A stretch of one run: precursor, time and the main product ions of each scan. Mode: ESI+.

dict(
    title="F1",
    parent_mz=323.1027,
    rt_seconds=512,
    peaks=[
    (137.060,2),
    (145.029,23),
    (146.033,3),
    (177.055,100),
    (178.059,12)
]
)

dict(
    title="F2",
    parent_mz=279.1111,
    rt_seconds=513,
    peaks=[
    (81.069,20),
    (91.056,73),
    (93.070,31),
    (95.086,16),
    (97.027,61),
    (105.067,14),
    (109.101,40),
    (119.088,74),
    (147.081,100),
    (148.080,19),
    (159.080,15),
    (165.088,15),
    (169.103,17),
    (187.113,12),
    (197.096,15),
    (215.103,31),
    (243.105,70),
    (244.104,12)
]
)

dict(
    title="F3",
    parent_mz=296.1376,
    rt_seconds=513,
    peaks=[
    (91.055,33),
    (93.066,12),
    (95.085,18),
    (97.029,29),
    (109.102,25),
    (119.086,48),
    (121.067,15),
    (121.101,11),
    (137.094,13),
    (147.080,80),
    (161.075,10),
    (165.089,23),
    (169.100,11),
    (187.113,16),
    (197.098,12),
    (215.111,32),
    (243.102,100),
    (244.102,23)
]
)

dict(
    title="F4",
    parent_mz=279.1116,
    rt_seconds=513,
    peaks=[
    (67.054,10),
    (91.054,66),
    (93.072,16),
    (95.086,12),
    (97.029,48),
    (109.100,31),
    (119.085,57),
    (121.063,9),
    (121.105,9),
    (137.094,12),
    (147.081,100),
    (165.090,13),
    (169.102,10),
    (187.114,10),
    (197.096,14),
    (215.109,26),
    (243.099,28),
    (244.107,9)
]
)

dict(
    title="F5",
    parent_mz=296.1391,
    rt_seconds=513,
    peaks=[
    (69.033,19),
    (91.055,50),
    (97.029,32),
    (109.027,11),
    (109.102,49),
    (119.088,49),
    (121.068,12),
    (137.056,13),
    (137.097,14),
    (147.080,93),
    (165.092,41),
    (169.101,19),
    (187.112,16),
    (197.096,34),
    (215.103,49),
    (243.102,100),
    (244.102,25),
    (261.118,14)
]
)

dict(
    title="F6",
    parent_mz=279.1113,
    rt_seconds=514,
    peaks=[
    (91.053,80),
    (93.072,26),
    (97.028,59),
    (105.069,10),
    (109.025,9),
    (109.101,35),
    (117.069,16),
    (119.086,62),
    (121.062,10),
    (143.083,9),
    (147.081,100),
    (159.114,10),
    (165.092,13),
    (169.105,10),
    (187.113,23),
    (197.099,22),
    (215.105,39),
    (243.100,60)
]
)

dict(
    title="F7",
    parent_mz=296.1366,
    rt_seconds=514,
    peaks=[
    (91.054,54),
    (97.027,40),
    (109.029,9),
    (109.101,29),
    (119.085,45),
    (137.055,8),
    (137.099,10),
    (145.064,8),
    (147.080,80),
    (148.085,9),
    (149.061,8),
    (159.112,9),
    (165.091,34),
    (197.100,11),
    (215.105,35),
    (225.090,15),
    (243.101,100),
    (244.102,21)
]
)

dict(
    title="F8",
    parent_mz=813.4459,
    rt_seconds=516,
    peaks=[
    (125.099,20),
    (163.062,21),
    (201.153,7),
    (205.166,14),
    (247.175,11),
    (343.266,7),
    (395.347,9),
    (407.326,21),
    (408.344,11),
    (435.320,18),
    (436.322,11),
    (453.339,100),
    (454.350,34),
    (471.345,44),
    (472.354,23),
    (489.349,8),
    (651.430,8),
    (652.401,9)
]
)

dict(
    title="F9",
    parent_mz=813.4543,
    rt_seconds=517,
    peaks=[
    (125.097,30),
    (125.133,8),
    (145.056,10),
    (163.056,9),
    (219.171,10),
    (325.121,10),
    (407.336,19),
    (407.421,8),
    (408.338,11),
    (435.341,14),
    (436.332,15),
    (453.337,100),
    (454.341,49),
    (471.341,50),
    (472.347,17),
    (489.343,13),
    (489.441,10),
    (651.421,9)
]
)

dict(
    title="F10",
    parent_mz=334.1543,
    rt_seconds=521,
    peaks=[
    (94.063,5),
    (95.084,5),
    (122.062,8),
    (123.066,6),
    (124.074,6),
    (133.100,6),
    (151.182,5),
    (176.109,11),
    (177.107,4),
    (178.125,14),
    (179.123,5),
    (212.272,4),
    (242.158,7),
    (260.167,11),
    (270.146,6),
    (288.161,100),
    (289.163,26)
]
)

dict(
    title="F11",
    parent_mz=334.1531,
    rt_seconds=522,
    peaks=[
    (93.072,4),
    (94.062,5),
    (107.085,3),
    (122.061,4),
    (123.065,10),
    (136.094,3),
    (145.059,2),
    (148.112,7),
    (176.107,11),
    (178.121,13),
    (179.118,3),
    (191.130,3),
    (192.164,3),
    (242.163,3),
    (260.161,9),
    (270.142,6),
    (288.160,100),
    (289.163,20)
]
)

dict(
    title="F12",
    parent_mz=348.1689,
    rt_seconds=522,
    peaks=[
    (86.061,47),
    (98.062,36),
    (105.068,29),
    (119.084,22),
    (124.073,22),
    (147.083,25),
    (150.091,18),
    (161.092,17),
    (164.072,25),
    (171.120,16),
    (199.111,100),
    (200.117,24),
    (217.120,17),
    (227.108,43),
    (284.163,21),
    (302.182,57),
    (312.161,18),
    (330.167,29)
]
)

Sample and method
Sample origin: Eremophila arbuscula
MS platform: micrOTOF-Q II
Preparation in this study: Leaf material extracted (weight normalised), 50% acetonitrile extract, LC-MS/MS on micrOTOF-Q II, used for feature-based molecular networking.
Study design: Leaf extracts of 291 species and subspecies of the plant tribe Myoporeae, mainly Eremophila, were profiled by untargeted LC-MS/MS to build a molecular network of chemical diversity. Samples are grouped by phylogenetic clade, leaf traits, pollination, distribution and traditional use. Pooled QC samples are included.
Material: leaf extract
Setting: eremean
Phylogenetic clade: h
Study: Plant tribe Myoporeae: 291 species and subspecies
Keywords: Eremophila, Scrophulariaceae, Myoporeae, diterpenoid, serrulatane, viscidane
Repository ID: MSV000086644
